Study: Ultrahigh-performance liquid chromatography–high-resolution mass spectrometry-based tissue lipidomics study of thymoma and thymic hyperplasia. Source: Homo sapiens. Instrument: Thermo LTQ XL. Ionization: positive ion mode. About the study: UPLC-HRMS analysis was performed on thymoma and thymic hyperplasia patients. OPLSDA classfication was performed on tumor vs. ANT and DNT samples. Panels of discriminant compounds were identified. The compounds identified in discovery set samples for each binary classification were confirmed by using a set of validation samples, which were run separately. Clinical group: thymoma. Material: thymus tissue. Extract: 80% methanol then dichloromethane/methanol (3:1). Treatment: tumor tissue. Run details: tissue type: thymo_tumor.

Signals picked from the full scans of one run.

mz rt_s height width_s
197.282 712 1.7e4 25
788.292 712 1.4e4 10
788.228 712 1.2e4 6
814.670 713 6.2e4 21
788.720 713 4.6e4 14
788.466 713 2.1e4 22
788.923 713 1.6e4 3
794.933 713 1.3e4 25
788.378 713 1.3e4 26
788.686 714 7.2e4 22
789.538 714 2.4e4 6
788.404 714 1.7e4 9
198.736 714 1.6e4 8
788.891 714 1.5e4 23
788.671 715 7.1e4 29
788.499 715 4.0e4 22
789.671 715 3.8e4 34
687.573 715 1.8e4 19
198.741 715 1.2e4 18
789.006 715 1.1e4 13
789.644 715 9.5e4 20
810.595 715 6.7e4 34
788.843 715 1.8e4 15
812.700 715 1.6e4 18
788.325 715 1.4e4 25
788.740 716 2.7e4 25
811.598 716 2.6e4 25
904.581 716 2.6e4 35
788.479 716 2.3e4 17
797.603 716 2.3e4 14
788.837 716 1.8e4 19
826.568 716 1.3e4 28
788.513 717 3.7e4 5
811.634 717 2.7e4 9
789.530 717 2.4e4 27
789.699 717 2.1e4 9
788.453 717 2.0e4 27
788.859 717 1.6e4 28
811.708 718 2.5e4 14
770.569 719 6.1e4 20
788.565 720 5.8e4 9
788.692 720 4.5e4 16
650.570 720 1.7e4 19
816.654 720 1.1e4 9
734.604 721 2.1e4 17
789.595 722 7.8e4 10
592.564 722 3.1e4 18
970.715 722 2.2e4 18
790.588 722 1.6e4 9
771.572 723 2.9e4 19
787.616 723 1.6e4 28
618.580 724 3.5e4 18
196.852 724 2.3e4 25
890.659 726 2.9e4 21
786.602 727 3.8e4 24
814.602 727 2.7e4 21
567.580 727 1.6e4 19
663.637 727 1.2e4 18
665.589 728 4.4e4 19
678.601 728 1.4e4 13
676.585 728 1.3e4 22
971.717 728 1.3e4 17
779.577 729 2.1e4 18
815.671 729 1.4e4 10
644.559 730 1.5e4 24
644.596 732 7.9e4 15
789.596 732 2.2e4 6
824.648 732 2.1e4 23
814.688 732 1.4e4 31
237.091 733 1.2e5 144
778.574 733 5.4e4 15
689.653 733 3.0e4 15
815.602 733 1.2e4 12
815.668 734 1.3e4 34
850.664 734 1.2e4 23
814.582 734 1.1e4 12
593.595 737 4.0e4 43
672.590 737 1.2e4 15
132.101 739 6.8e4 28
790.557 739 3.9e4 56
837.680 739 1.9e4 29
121.122 740 1.2e5 13
754.573 740 6.6e4 15
113.107 746 7.1e4 34
177.033 747 9.8e4 41
611.617 747 1.8e4 13
174.160 750 7.1e4 49
566.559 751 1.4e4 20
104.070 753 1.6e4 102
118.086 755 7.7e4 28
776.613 761 1.8e4 23
740.617 761 1.4e4 16
712.585 762 1.5e4 18
747.606 764 1.2e4 17
862.535 765 1.2e4 18
663.649 766 4.4e4 21
618.591 766 3.0e4 22
614.557 766 2.9e4 17
746.528 766 1.8e4 6
605.525 767 1.9e4 5
